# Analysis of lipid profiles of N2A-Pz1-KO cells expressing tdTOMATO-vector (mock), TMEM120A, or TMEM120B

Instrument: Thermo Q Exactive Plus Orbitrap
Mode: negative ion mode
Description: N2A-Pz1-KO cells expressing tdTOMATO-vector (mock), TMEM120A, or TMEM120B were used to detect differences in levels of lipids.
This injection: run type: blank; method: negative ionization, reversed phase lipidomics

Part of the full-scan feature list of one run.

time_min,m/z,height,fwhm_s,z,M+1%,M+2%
12.22,450.244,2.1e5,8,-,-,-
12.22,314.078,1.4e5,9,-,-,-
12.22,402.308,1.4e5,8,-,-,-
12.22,425.223,1.3e5,3,-,-,-
12.22,894.208,1.2e5,9,-,-,-
12.22,496.972,1.0e5,13,-,-,-
12.22,836.534,1.0e5,9,-,-,-
12.22,425.275,9.8e4,3,-,-,-
12.22,316.254,8.3e4,4,-,-,-
12.23,283.264,1.9e8,11,1,20,2
12.23,753.526,4.8e5,10,1,43,-
12.23,326.314,4.1e5,12,-,-,-
12.23,530.276,2.9e5,10,-,-,-
12.23,351.251,2.6e5,13,-,-,-
12.23,309.280,1.8e5,17,-,-,-
12.23,977.777,1.7e5,7,-,-,-
12.23,441.253,1.1e5,9,-,-,-
12.23,346.280,9.7e4,11,-,-,-
12.23,512.244,9.7e4,7,-,-,-
12.24,345.281,6.5e6,11,1,19,13
12.24,389.288,4.0e6,11,1,20,2
12.24,379.252,2.5e6,11,1,20,5
12.24,589.517,1.5e6,9,1,39,13
12.24,323.295,1.0e6,10,1,30,-
12.24,448.273,6.8e5,13,1,14,-
12.24,427.283,4.9e5,14,1,23,-
12.24,329.269,3.0e5,9,-,-,-
12.24,387.328,2.2e5,9,-,-,-
12.24,421.299,2.2e5,10,-,-,-
12.24,405.300,1.8e5,8,-,-,-
12.24,430.339,1.6e5,9,-,-,-
12.24,465.307,1.4e5,38,-,-,-
12.24,433.254,1.3e5,16,-,-,-
12.24,441.069,1.2e5,23,-,-,-
12.24,445.063,1.0e5,41,-,-,-
12.24,383.316,9.3e4,7,-,-,-
12.25,567.535,2.8e6,8,1,41,13
12.25,341.222,3.9e5,6,-,-,-
12.25,431.336,3.4e5,12,1,31,-
12.25,387.296,2.8e5,10,-,-,-
12.25,423.259,2.3e5,13,-,-,-
12.25,479.024,1.1e5,24,-,-,-
12.25,1059.778,1.1e5,7,-,-,-
12.25,233.154,1.1e5,11,-,-,-
12.26,835.528,1.4e5,11,-,-,-
12.26,315.075,1.3e5,10,-,-,-
12.26,978.780,1.2e5,7,-,-,-
12.26,394.271,1.0e5,11,-,-,-
12.26,257.239,9.5e4,5,-,-,-
12.26,532.247,8.9e4,13,-,-,-
12.26,447.270,2.6e6,13,-,-,-
12.26,325.311,1.8e6,11,-,-,-
12.26,671.520,9.2e5,9,1,59,14
12.26,368.241,3.1e5,13,-,-,-
12.26,895.773,2.1e5,8,1,51,-
12.26,283.213,1.6e5,8,-,-,-
12.26,407.314,1.3e5,9,-,-,-
12.26,232.975,1.2e5,63,-,-,-
12.26,437.274,1.1e5,9,-,-,-
12.26,343.219,9.4e4,10,-,-,-
12.27,388.292,1.8e6,11,-,-,-
12.27,344.285,1.6e6,11,-,-,-
12.27,529.273,8.3e5,15,-,-,-
12.27,319.241,2.7e5,10,-,-,-
12.27,403.304,1.9e5,8,-,-,-
12.28,223.028,2.6e5,5,-,-,-
12.28,227.202,1.9e5,35,-,-,-
12.28,220.991,1.2e5,48,-,-,-
12.29,203.032,1.2e6,5,-,-,-
12.29,509.285,2.9e5,16,-,-,-
12.29,241.056,1.4e5,10,-,-,-
12.29,539.504,1.3e5,9,-,-,-
12.30,611.276,2.3e5,19,1,41,-
12.30,286.274,1.5e5,5,-,-,-
12.30,505.228,1.4e5,11,-,-,-
12.30,463.244,1.1e5,12,-,-,-
12.30,459.226,9.1e4,6,-,-,-
12.31,498.969,9.2e4,4,-,-,-
12.32,693.280,9.6e4,7,-,-,-
12.35,510.289,1.2e5,9,-,-,-
12.35,203.946,8.3e4,85,-,-,-
12.37,226.057,1.3e5,12,-,-,-
12.43,223.020,1.0e6,140,-,-,-
12.44,204.942,1.6e5,85,-,-,-
12.45,519.348,2.2e5,16,1,39,8
12.46,459.327,6.7e5,14,1,35,6
12.46,234.976,2.6e5,82,-,-,-
12.47,291.007,1.3e5,92,-,-,-
12.47,226.058,1.2e5,8,-,-,-
12.48,206.007,1.5e5,12,-,-,-
12.48,201.025,1.2e5,5,-,-,-
12.48,373.010,1.2e5,84,-,-,-
12.49,339.327,3.1e5,13,1,21,-
12.55,239.060,3.8e5,11,1,7,13
12.55,263.034,8.3e4,77,-,-,-
12.56,314.078,1.3e5,9,-,-,-
12.56,223.028,9.6e4,11,-,-,-
12.57,313.078,5.7e5,10,1,8,15
12.58,305.023,9.0e5,121,-,-,-
12.59,297.280,2.0e5,13,1,24,-
12.60,469.029,1.9e5,82,-,-,-
12.64,397.332,9.5e4,15,1,27,-
12.67,206.007,1.6e5,5,-,-,-
12.67,201.026,9.3e4,16,-,-,-
12.71,234.976,1.9e5,5,-,-,-
12.74,306.026,9.8e4,91,-,-,-
12.74,220.991,9.1e4,6,-,-,-
12.76,387.026,4.5e5,106,-,-,-
12.78,407.296,1.7e5,9,1,28,-
12.79,220.991,9.4e4,60,-,-,-
12.80,519.348,2.0e5,15,-,-,-
12.80,218.031,1.5e5,9,-,-,-
12.83,520.351,9.1e4,13,-,-,-
12.85,217.003,1.7e5,6,-,-,-
12.86,227.202,1.1e5,10,-,-,-
12.89,206.007,1.6e5,5,-,-,-
12.90,313.078,4.2e5,12,-,-,-
12.90,239.060,3.9e5,10,-,-,-
12.90,234.976,1.9e5,108,-,-,-
12.91,314.078,9.7e4,8,1,14,-
12.92,351.327,1.2e5,18,1,27,-
12.92,223.028,1.0e5,11,-,-,-
12.94,393.298,2.1e5,11,1,26,-
12.94,217.003,1.6e5,2,-,-,-
12.94,373.313,1.1e5,10,1,28,-
12.95,353.342,2.9e5,16,1,29,-
12.95,566.443,2.6e5,11,1,40,10
12.96,311.295,2.2e6,11,1,22,-
12.96,366.346,8.1e4,15,-,-,-
12.99,227.202,1.1e5,15,-,-,-
13.02,337.311,1.0e5,11,1,23,-
13.03,365.342,3.0e5,15,-,-,-
13.03,449.361,8.1e4,12,-,-,-
13.03,367.358,8.1e5,13,1,28,4
13.10,449.042,1.7e5,130,-,-,-
13.15,204.036,1.7e5,70,1,7,-
13.16,240.059,1.2e5,11,-,-,-
13.18,223.028,1.8e5,11,1,8,-
13.21,217.003,1.5e5,5,-,-,-
13.22,325.311,1.5e5,17,1,26,-
13.22,425.364,1.1e5,16,-,-,-
13.23,226.058,1.3e5,68,-,-,-
13.23,788.547,9.5e4,17,1,53,-
13.24,381.374,2.7e5,15,-,-,-
13.25,227.054,2.7e5,127,-,-,-
13.28,217.003,1.3e5,5,-,-,-
13.43,240.059,1.4e5,10,-,-,-
13.43,217.003,1.2e5,27,-,-,-
13.51,431.337,2.0e5,35,-,-,-
13.56,339.327,5.0e5,11,1,26,-
13.56,393.374,1.4e5,17,-,-,-
13.56,478.318,9.2e4,39,-,-,-
13.59,395.389,3.0e5,15,1,29,-
13.63,407.389,4.3e5,15,1,28,-
13.66,409.405,7.7e5,13,1,30,6
13.69,367.039,3.0e5,147,-,-,-
13.72,241.217,1.0e5,44,-,-,-
13.76,204.036,1.8e5,24,-,-,-
13.80,423.421,2.1e5,16,-,-,-
13.81,217.003,1.1e5,6,-,-,-
13.82,353.342,2.5e5,13,-,-,-
13.84,473.400,1.4e5,11,-,-,-
13.87,240.979,1.1e5,89,-,-,-
13.89,241.217,1.0e5,13,-,-,-
13.92,598.516,1.1e5,11,1,41,10
13.92,596.545,1.1e5,11,-,-,-
13.93,487.379,6.9e5,13,-,-,-
13.95,223.028,2.9e5,18,-,-,-
13.95,595.542,2.4e5,12,-,-,-
13.97,488.382,2.3e5,13,-,-,-
13.98,280.979,9.5e4,151,-,-,-
14.00,527.446,1.3e5,10,1,44,-
14.01,204.036,2.0e5,8,-,-,-
14.05,605.478,1.3e5,11,-,-,-
14.06,367.358,7.9e5,11,1,26,3
14.08,241.217,1.2e5,11,-,-,-
14.09,223.028,3.5e5,3,-,-,-
14.09,437.436,3.2e5,15,-,-,-
14.11,227.202,1.3e5,64,-,-,-
14.11,435.421,1.2e5,16,1,37,-
14.12,223.028,3.5e5,3,-,-,-
14.12,438.439,9.4e4,16,1,21,-
14.12,555.536,8.8e4,13,1,48,-
14.15,449.436,2.9e5,13,1,36,-
14.16,451.452,6.6e5,13,1,31,7
14.23,481.426,8.1e4,15,1,32,-
14.24,382.377,1.1e5,12,-,-,-
14.25,204.036,1.8e5,18,-,-,-
14.26,381.374,3.7e5,14,-,-,-
14.29,241.217,1.2e5,11,-,-,-
14.32,223.028,3.5e5,11,-,-,-
14.32,623.573,3.2e5,12,1,39,12
14.32,465.467,2.1e5,20,-,-,-
14.32,626.548,1.3e5,12,1,37,-
14.34,315.075,1.6e5,66,-,-,-
14.34,314.082,9.5e4,64,-,-,-
14.40,572.432,2.7e5,11,-,-,-
14.42,223.028,3.5e5,4,-,-,-
14.43,573.435,1.0e5,12,1,25,-
14.44,395.389,4.7e5,12,-,-,-
